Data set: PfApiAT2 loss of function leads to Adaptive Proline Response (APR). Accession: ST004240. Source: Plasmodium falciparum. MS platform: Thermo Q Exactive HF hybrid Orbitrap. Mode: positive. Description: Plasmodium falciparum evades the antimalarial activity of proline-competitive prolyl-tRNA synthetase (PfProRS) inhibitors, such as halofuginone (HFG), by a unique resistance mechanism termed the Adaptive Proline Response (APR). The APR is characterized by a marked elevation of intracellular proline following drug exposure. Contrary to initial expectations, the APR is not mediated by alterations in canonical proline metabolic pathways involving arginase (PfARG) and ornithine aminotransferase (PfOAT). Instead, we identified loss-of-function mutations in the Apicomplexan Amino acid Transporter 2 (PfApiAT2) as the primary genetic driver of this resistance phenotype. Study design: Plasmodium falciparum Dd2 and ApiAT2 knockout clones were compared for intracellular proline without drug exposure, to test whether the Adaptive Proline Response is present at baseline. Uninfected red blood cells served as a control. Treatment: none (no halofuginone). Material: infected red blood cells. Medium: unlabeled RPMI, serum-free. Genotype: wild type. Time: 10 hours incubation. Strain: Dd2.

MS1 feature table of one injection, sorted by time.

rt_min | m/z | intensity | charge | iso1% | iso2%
10.00 | 337.678 | 3.9e5 | 2 | 45 | -
10.00 | 187.218 | 2.6e5 | - | - | -
10.00 | 124.087 | 8.0e5 | - | - | -
10.00 | 212.121 | 7.7e5 | - | - | -
10.00 | 275.207 | 6.6e5 | 1 | 17 | -
10.00 | 186.213 | 5.9e5 | - | - | -
10.01 | 362.758 | 3.6e5 | 2 | 36 | -
10.01 | 171.149 | 1.1e6 | 1 | 12 | -
10.01 | 517.261 | 5.1e5 | 1 | 28 | -
10.03 | 259.134 | 5.0e5 | - | - | -
10.04 | 200.176 | 4.6e5 | - | - | -
10.04 | 100.112 | 3.6e5 | - | - | -
10.06 | 102.128 | 2.3e6 | - | - | -
10.08 | 107.070 | 3.7e5 | - | - | -
10.09 | 124.087 | 8.1e5 | - | - | -
10.09 | 187.218 | 2.7e5 | - | - | -
10.09 | 118.065 | 8.0e5 | - | - | -
10.09 | 102.128 | 2.5e6 | - | - | -
10.09 | 118.086 | 2.4e6 | - | - | -
10.09 | 125.986 | 1.5e6 | - | - | -
10.09 | 223.634 | 8.8e5 | 2 | 26 | -
10.09 | 186.230 | 6.3e5 | - | - | -
10.09 | 446.260 | 2.6e5 | 1 | 29 | -
10.10 | 124.087 | 7.5e5 | - | - | -
10.13 | 272.171 | 2.5e5 | - | - | -
10.13 | 187.218 | 2.5e5 | - | - | -
10.14 | 244.111 | 4.2e5 | 1 | 15 | -
10.15 | 124.087 | 7.3e5 | - | - | -
10.15 | 186.213 | 5.4e5 | - | - | -
10.17 | 124.087 | 7.0e5 | - | - | -
10.17 | 324.212 | 4.7e5 | - | - | -
10.18 | 296.045 | 2.5e5 | - | - | -
10.18 | 102.128 | 2.3e6 | - | - | -
10.19 | 187.218 | 2.7e5 | - | - | -
10.19 | 257.197 | 2.5e5 | 1 | 15 | -
10.21 | 186.213 | 5.5e5 | - | - | -
10.22 | 102.128 | 2.3e6 | - | - | -
10.22 | 215.618 | 1.6e6 | 2 | 20 | -
10.22 | 124.087 | 7.1e5 | - | - | -
10.22 | 430.229 | 5.5e5 | 1 | 25 | -
10.22 | 309.228 | 9.1e5 | 1 | 19 | -
10.22 | 100.112 | 2.6e5 | - | - | -
10.23 | 72.081 | 1.1e6 | - | - | -
10.24 | 253.129 | 4.3e5 | - | - | -
10.24 | 187.218 | 2.8e5 | - | - | -
10.24 | 362.758 | 2.4e5 | - | - | -
10.25 | 186.213 | 5.4e5 | - | - | -
10.27 | 214.079 | 3.5e5 | - | - | -
10.27 | 186.213 | 5.4e5 | - | - | -
10.28 | 147.112 | 2.6e5 | - | - | -
10.29 | 102.128 | 2.3e6 | - | - | -
10.29 | 75.100 | 1.3e6 | - | - | -
10.29 | 122.587 | 9.9e5 | - | - | -
10.29 | 124.087 | 7.3e5 | - | - | -
10.29 | 266.147 | 3.9e5 | 1 | 15 | -
10.29 | 130.086 | 2.5e5 | - | - | -
10.29 | 293.233 | 2.7e5 | - | - | -
10.31 | 214.100 | 3.7e5 | - | - | -
10.32 | 124.087 | 7.1e5 | - | - | -
10.33 | 100.112 | 3.0e5 | - | - | -
10.33 | 72.081 | 1.0e6 | - | - | -
10.33 | 384.771 | 7.2e5 | 2 | 48 | -
10.34 | 102.128 | 2.2e6 | - | - | -
10.35 | 187.218 | 2.6e5 | - | - | -
10.36 | 163.133 | 1.8e6 | - | - | -
10.36 | 72.081 | 9.0e5 | - | - | -
10.36 | 355.154 | 4.8e5 | 1 | 23 | -
10.36 | 143.154 | 3.5e5 | - | - | -
10.36 | 187.218 | 2.7e5 | - | - | -
10.37 | 188.115 | 8.4e5 | 2 | 20 | -
10.37 | 162.112 | 3.8e5 | - | - | -
10.37 | 250.093 | 2.6e5 | - | - | -
10.38 | 399.144 | 3.5e6 | 1 | 15 | 1
10.38 | 186.213 | 5.7e5 | - | - | -
10.38 | 100.112 | 2.8e5 | - | - | -
10.38 | 375.223 | 2.5e5 | - | - | -
10.39 | 156.149 | 5.6e5 | 1 | 10 | -
10.40 | 320.078 | 2.7e5 | - | - | -
10.40 | 102.128 | 2.5e6 | - | - | -
10.41 | 124.087 | 6.6e5 | - | - | -
10.42 | 102.128 | 2.2e6 | - | - | -
10.43 | 100.112 | 2.6e5 | - | - | -
10.46 | 175.144 | 2.2e6 | - | - | -
10.46 | 84.960 | 4.8e5 | - | - | -
10.47 | 229.154 | 3.3e6 | 1 | 12 | -
10.47 | 75.100 | 1.4e6 | 1 | 2 | -
10.47 | 100.112 | 2.9e5 | - | - | -
10.47 | 187.218 | 2.5e5 | - | - | -
10.48 | 351.205 | 6.9e5 | 1 | 16 | -
10.48 | 186.213 | 5.6e5 | - | - | -
10.48 | 252.144 | 3.9e5 | - | - | -
10.50 | 199.127 | 5.5e5 | - | - | -
10.50 | 214.100 | 3.4e5 | - | - | -
10.51 | 220.105 | 4.2e5 | 1 | 16 | -
10.51 | 257.172 | 2.5e5 | - | - | -
10.51 | 75.100 | 1.3e6 | - | - | -
10.51 | 83.060 | 3.5e5 | - | - | -
10.52 | 154.134 | 6.7e5 | 1 | 12 | -
10.52 | 236.079 | 4.3e5 | - | - | -
10.53 | 186.213 | 6.1e5 | - | - | -
10.53 | 278.207 | 2.4e5 | - | - | -
10.56 | 102.128 | 2.2e6 | - | - | -
10.57 | 384.771 | 8.8e5 | 2 | 47 | -
10.58 | 248.196 | 2.5e5 | - | - | -
10.58 | 72.081 | 1.1e6 | - | - | -
10.59 | 84.960 | 5.4e5 | - | - | -
10.59 | 296.065 | 2.4e5 | - | - | -
10.60 | 280.091 | 1.5e6 | - | - | -
10.60 | 186.213 | 5.9e5 | - | - | -
10.60 | 284.171 | 4.2e5 | - | - | -
10.60 | 123.056 | 3.0e5 | - | - | -
10.61 | 247.212 | 9.0e5 | 1 | 13 | -
10.61 | 72.081 | 1.7e6 | - | - | -
10.61 | 216.096 | 2.7e5 | - | - | -
10.62 | 102.128 | 2.2e6 | - | - | -
10.62 | 104.107 | 1.6e6 | - | - | -
10.62 | 118.086 | 1.5e6 | - | - | -
10.62 | 214.100 | 3.0e5 | - | - | -
10.63 | 233.197 | 2.6e5 | - | - | -
10.63 | 125.986 | 1.4e6 | - | - | -
10.64 | 112.112 | 2.6e6 | - | - | -
10.64 | 214.081 | 2.6e5 | - | - | -
10.65 | 73.084 | 2.7e5 | - | - | -
10.65 | 146.159 | 2.0e6 | - | - | -
10.66 | 284.675 | 3.4e5 | - | - | -
10.67 | 146.156 | 9.3e5 | - | - | -
10.68 | 147.162 | 3.4e6 | 1 | 8 | -
10.68 | 214.100 | 3.3e5 | - | - | -
10.68 | 228.134 | 2.7e5 | - | - | -
10.69 | 84.081 | 4.7e5 | - | - | -
10.69 | 148.171 | 7.8e5 | - | - | -
10.69 | 248.090 | 3.9e5 | - | - | -
10.69 | 230.117 | 3.8e5 | - | - | -
10.70 | 75.092 | 1.5e6 | - | - | -
10.70 | 203.223 | 1.4e6 | - | - | -
10.70 | 246.090 | 3.1e5 | - | - | -
10.70 | 208.087 | 2.4e5 | - | - | -
10.71 | 168.147 | 1.6e6 | 1 | 10 | -
10.72 | 102.128 | 2.0e6 | - | - | -
10.72 | 185.116 | 3.6e5 | - | - | -
10.72 | 216.096 | 2.4e5 | - | - | -
10.73 | 187.218 | 3.0e5 | - | - | -
10.74 | 113.116 | 5.8e5 | - | - | -
10.74 | 123.056 | 2.6e5 | - | - | -
10.74 | 146.160 | 2.3e6 | - | - | -
10.74 | 186.213 | 5.8e5 | - | - | -
10.74 | 214.079 | 3.8e5 | - | - | -
10.74 | 100.112 | 3.2e5 | - | - | -
10.75 | 146.159 | 2.0e6 | - | - | -
10.75 | 118.086 | 1.4e6 | - | - | -
10.75 | 160.180 | 9.1e5 | - | - | -
10.75 | 347.228 | 4.1e5 | - | - | -
10.77 | 203.186 | 3.3e5 | - | - | -
10.77 | 212.074 | 3.2e5 | - | - | -
10.77 | 102.128 | 2.0e6 | - | - | -
10.78 | 141.958 | 1.2e6 | - | - | -
10.79 | 289.659 | 5.0e5 | 2 | 26 | -
10.81 | 186.213 | 5.9e5 | - | - | -
10.81 | 619.018 | 3.5e5 | 3 | 132 | -
10.81 | 289.158 | 1.6e6 | 1 | 8 | -
10.81 | 146.160 | 1.4e6 | - | - | -
10.81 | 118.086 | 1.3e6 | - | - | -
10.83 | 384.771 | 2.4e5 | - | - | -
10.85 | 187.218 | 2.8e5 | - | - | -
10.86 | 214.100 | 3.3e5 | - | - | -
10.90 | 72.081 | 3.4e6 | - | - | -
10.90 | 112.112 | 2.8e6 | - | - | -
10.90 | 236.168 | 9.2e5 | - | - | -
10.91 | 239.106 | 4.7e5 | - | - | -
10.91 | 102.128 | 2.1e6 | - | - | -
10.91 | 118.086 | 1.4e6 | - | - | -
10.91 | 214.099 | 3.3e5 | - | - | -
10.92 | 130.142 | 8.5e5 | - | - | -
10.93 | 328.707 | 4.2e5 | 2 | 28 | -
10.93 | 72.081 | 3.1e6 | - | - | -
10.94 | 112.112 | 2.6e6 | - | - | -
10.96 | 72.081 | 3.0e6 | - | - | -
10.96 | 102.128 | 2.0e6 | - | - | -
10.96 | 118.086 | 1.3e6 | - | - | -
10.96 | 186.213 | 6.3e5 | - | - | -
10.96 | 148.171 | 3.1e5 | - | - | -
10.97 | 214.101 | 3.3e5 | - | - | -
10.98 | 112.112 | 2.4e6 | - | - | -
10.98 | 187.218 | 3.1e5 | - | - | -
10.99 | 102.128 | 2.2e6 | - | - | -
10.99 | 125.986 | 1.2e6 | - | - | -
10.99 | 186.233 | 2.5e5 | - | - | -
10.99 | 214.081 | 4.0e5 | - | - | -
10.99 | 293.189 | 3.0e6 | 2 | 29 | -
10.99 | 146.160 | 9.0e5 | - | - | -
10.99 | 83.060 | 3.9e5 | - | - | -
10.99 | 585.371 | 2.9e5 | 1 | 32 | -
10.99 | 198.089 | 2.7e5 | - | - | -
11.00 | 350.720 | 4.1e5 | - | - | -
11.01 | 187.218 | 2.5e5 | - | - | -
11.01 | 75.100 | 9.7e5 | - | - | -
11.01 | 123.594 | 6.9e5 | - | - | -
11.02 | 246.181 | 2.6e6 | 1 | 12 | -
11.02 | 146.159 | 9.1e5 | - | - | -
11.02 | 123.056 | 2.7e5 | - | - | -
